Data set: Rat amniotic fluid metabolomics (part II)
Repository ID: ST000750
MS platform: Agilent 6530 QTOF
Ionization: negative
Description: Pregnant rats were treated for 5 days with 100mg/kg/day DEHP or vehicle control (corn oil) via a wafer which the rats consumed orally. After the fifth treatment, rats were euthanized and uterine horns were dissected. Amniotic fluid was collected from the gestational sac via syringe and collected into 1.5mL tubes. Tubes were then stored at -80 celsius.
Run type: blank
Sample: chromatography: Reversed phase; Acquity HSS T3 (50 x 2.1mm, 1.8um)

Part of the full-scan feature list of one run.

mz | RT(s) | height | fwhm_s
540.422 | 1356 | 2.7e3 | 5
136.892 | 1356 | 2.3e3 | 12
341.143 | 1356 | 2.2e3 | 4
611.480 | 1356 | 2.1e3 | 5
555.393 | 1356 | 1.9e3 | 4
622.387 | 1356 | 1.9e3 | 4
477.347 | 1357 | 2.3e3 | 3
242.943 | 1357 | 1.8e3 | 4
401.291 | 1357 | 5.0e3 | 2
285.243 | 1357 | 2.9e3 | 3
425.330 | 1357 | 2.8e3 | 9
521.392 | 1357 | 2.6e3 | 3
353.277 | 1357 | 2.3e3 | 3
484.370 | 1357 | 1.8e3 | 3
698.323 | 1358 | 6.6e3 | 4
450.305 | 1358 | 4.0e3 | 3
626.324 | 1358 | 3.4e3 | 3
380.275 | 1358 | 2.6e3 | 26
766.311 | 1358 | 2.3e3 | 3
641.303 | 1358 | 2.0e3 | 5
628.321 | 1358 | 1.6e3 | 4
341.272 | 1358 | 1.5e3 | 5
654.309 | 1358 | 8.5e3 | 5
548.297 | 1358 | 3.8e3 | 5
587.504 | 1359 | 5.8e3 | 2
508.348 | 1359 | 5.6e3 | 3
573.491 | 1359 | 3.5e3 | 3
287.223 | 1359 | 3.3e3 | 3
462.329 | 1359 | 3.3e3 | 6
309.205 | 1359 | 3.3e3 | 5
255.231 | 1359 | 2.9e3 | 3
415.321 | 1359 | 8.4e3 | 3
764.581 | 1359 | 2.7e3 | 3
761.612 | 1359 | 2.3e3 | 2
673.524 | 1360 | 6.0e3 | 3
385.332 | 1360 | 5.8e3 | 3
939.686 | 1360 | 2.2e3 | 2
747.595 | 1360 | 1.6e3 | 2
659.507 | 1360 | 1.1e4 | 4
677.454 | 1360 | 6.1e3 | 3
500.187 | 1360 | 2.7e3 | 2
825.511 | 1360 | 1.5e3 | 2
299.258 | 1361 | 9.9e3 | 3
967.644 | 1361 | 6.7e3 | 2
427.160 | 1361 | 6.4e3 | 3
283.246 | 1361 | 5.6e3 | 3
734.419 | 1361 | 5.4e3 | 4
476.188 | 1361 | 4.6e3 | 3
715.404 | 1361 | 4.3e3 | 3
993.642 | 1361 | 4.1e3 | 2
738.401 | 1361 | 2.5e3 | 2
962.697 | 1361 | 1.9e3 | 6
943.637 | 1361 | 7.9e3 | 2
710.419 | 1361 | 6.8e3 | 3
650.523 | 1361 | 5.6e3 | 3
385.194 | 1361 | 3.8e3 | 3
988.712 | 1361 | 2.6e3 | 5
697.438 | 1361 | 2.6e3 | 3
942.671 | 1361 | 2.0e3 | 3
707.399 | 1361 | 1.6e3 | 4
422.133 | 1362 | 1.0e4 | 3
533.384 | 1362 | 1.0e4 | 4
403.157 | 1362 | 1.0e4 | 4
401.291 | 1362 | 9.1e3 | 3
919.633 | 1362 | 8.8e3 | 2
361.193 | 1362 | 8.6e3 | 3
495.397 | 1362 | 8.3e3 | 5
711.418 | 1362 | 5.5e3 | 5
682.391 | 1362 | 4.2e3 | 3
673.446 | 1362 | 4.0e3 | 2
871.580 | 1362 | 3.5e3 | 4
685.402 | 1362 | 3.1e3 | 3
925.655 | 1362 | 3.0e3 | 2
452.346 | 1362 | 2.9e3 | 5
902.660 | 1362 | 2.8e3 | 2
460.127 | 1362 | 2.5e3 | 3
966.675 | 1362 | 2.4e3 | 4
179.056 | 1362 | 2.1e3 | 4
425.349 | 1362 | 2.0e3 | 2
447.145 | 1362 | 2.0e3 | 4
718.423 | 1362 | 1.7e3 | 4
452.186 | 1362 | 1.1e4 | 4
417.302 | 1362 | 1.1e4 | 3
407.316 | 1362 | 8.5e3 | 4
405.300 | 1362 | 7.7e3 | 3
487.342 | 1362 | 7.1e3 | 7
477.354 | 1362 | 6.7e3 | 4
466.166 | 1362 | 6.0e3 | 4
475.342 | 1362 | 5.6e3 | 3
505.356 | 1362 | 3.8e3 | 5
455.333 | 1362 | 3.8e3 | 6
468.372 | 1362 | 3.5e3 | 6
700.399 | 1362 | 3.4e3 | 2
640.405 | 1362 | 3.4e3 | 3
523.379 | 1362 | 3.0e3 | 4
497.378 | 1362 | 3.0e3 | 3
409.324 | 1362 | 2.9e3 | 3
353.200 | 1362 | 2.7e3 | 5
110.976 | 1362 | 2.5e3 | 4
447.330 | 1362 | 2.5e3 | 4
664.402 | 1362 | 2.3e3 | 4
101.024 | 1362 | 2.2e3 | 8
549.391 | 1362 | 2.2e3 | 4
429.301 | 1362 | 2.2e3 | 3
297.155 | 1362 | 2.0e3 | 3
114.934 | 1362 | 1.9e3 | 3
623.453 | 1362 | 1.9e3 | 4
603.425 | 1362 | 1.9e3 | 3
990.693 | 1362 | 1.9e3 | 4
554.412 | 1362 | 1.8e3 | 6
529.353 | 1362 | 1.8e3 | 4
432.316 | 1362 | 1.7e3 | 4
924.639 | 1362 | 1.7e3 | 3
424.153 | 1363 | 1.0e4 | 4
193.857 | 1363 | 8.8e3 | 3
191.861 | 1363 | 8.7e3 | 3
479.347 | 1363 | 7.2e3 | 3
661.399 | 1363 | 6.1e3 | 4
396.142 | 1363 | 5.5e3 | 3
551.401 | 1363 | 5.1e3 | 3
408.161 | 1363 | 4.9e3 | 6
883.675 | 1363 | 4.4e3 | 3
555.420 | 1363 | 3.6e3 | 3
732.424 | 1363 | 3.6e3 | 4
377.164 | 1363 | 3.5e3 | 4
680.387 | 1363 | 3.4e3 | 2
215.032 | 1363 | 3.2e3 | 3
195.853 | 1363 | 3.1e3 | 2
701.398 | 1363 | 3.1e3 | 4
490.159 | 1363 | 3.0e3 | 3
752.402 | 1363 | 2.9e3 | 4
473.322 | 1363 | 2.3e3 | 6
353.205 | 1363 | 2.3e3 | 4
893.632 | 1363 | 2.1e3 | 2
195.810 | 1363 | 1.9e3 | 2
976.685 | 1363 | 1.9e3 | 4
423.338 | 1363 | 1.7e3 | 3
951.657 | 1363 | 1.6e3 | 3
717.425 | 1363 | 1.6e3 | 4
293.182 | 1363 | 1.5e3 | 5
594.380 | 1363 | 8.3e3 | 4
415.207 | 1363 | 7.9e3 | 5
694.430 | 1363 | 5.2e3 | 4
153.869 | 1363 | 4.3e3 | 4
414.128 | 1363 | 4.2e3 | 4
502.175 | 1363 | 4.1e3 | 4
750.392 | 1363 | 4.0e3 | 4
494.109 | 1363 | 4.0e3 | 3
738.373 | 1363 | 3.7e3 | 3
488.160 | 1363 | 3.7e3 | 3
651.376 | 1363 | 3.5e3 | 4
746.433 | 1363 | 3.4e3 | 3
415.132 | 1363 | 3.3e3 | 3
405.170 | 1363 | 3.0e3 | 5
155.866 | 1363 | 2.9e3 | 4
378.159 | 1363 | 2.8e3 | 3
501.329 | 1363 | 2.4e3 | 4
829.598 | 1363 | 2.2e3 | 4
416.127 | 1363 | 2.1e3 | 2
508.125 | 1363 | 1.8e3 | 2
499.326 | 1363 | 1.6e3 | 4
458.140 | 1363 | 1.6e3 | 3
409.188 | 1364 | 9.9e3 | 5
407.107 | 1364 | 3.7e3 | 4
405.110 | 1364 | 3.6e3 | 5
708.445 | 1364 | 3.4e3 | 3
450.169 | 1364 | 2.8e3 | 4
433.173 | 1364 | 2.6e3 | 3
447.335 | 1364 | 2.5e3 | 4
653.371 | 1364 | 2.2e3 | 3
584.349 | 1364 | 2.2e3 | 3
652.370 | 1364 | 1.8e3 | 4
394.183 | 1364 | 2.3e3 | 5
417.134 | 1365 | 3.2e3 | 5
477.180 | 1365 | 3.1e3 | 5
386.131 | 1365 | 2.3e3 | 2
431.190 | 1365 | 2.2e3 | 5
485.010 | 1365 | 1.8e3 | 2
483.013 | 1365 | 1.6e3 | 2
335.221 | 1365 | 3.2e3 | 2
419.134 | 1365 | 2.4e3 | 5
599.505 | 1365 | 2.1e3 | 2
573.381 | 1365 | 1.7e3 | 4
174.956 | 1366 | 4.4e3 | 6
555.413 | 1366 | 2.2e3 | 4
445.209 | 1366 | 1.9e3 | 5
552.370 | 1367 | 5.9e3 | 3
397.236 | 1367 | 5.6e3 | 2
661.521 | 1367 | 3.4e3 | 2
448.151 | 1367 | 3.2e3 | 3
480.368 | 1367 | 2.6e3 | 7
430.175 | 1367 | 2.1e3 | 3
398.235 | 1367 | 3.2e3 | 2
675.533 | 1367 | 2.3e3 | 2
459.205 | 1367 | 2.1e3 | 3
634.351 | 1367 | 1.9e3 | 3
691.385 | 1367 | 1.6e3 | 3
589.448 | 1368 | 9.2e3 | 4
639.357 | 1368 | 6.9e3 | 3
582.380 | 1368 | 3.8e3 | 3
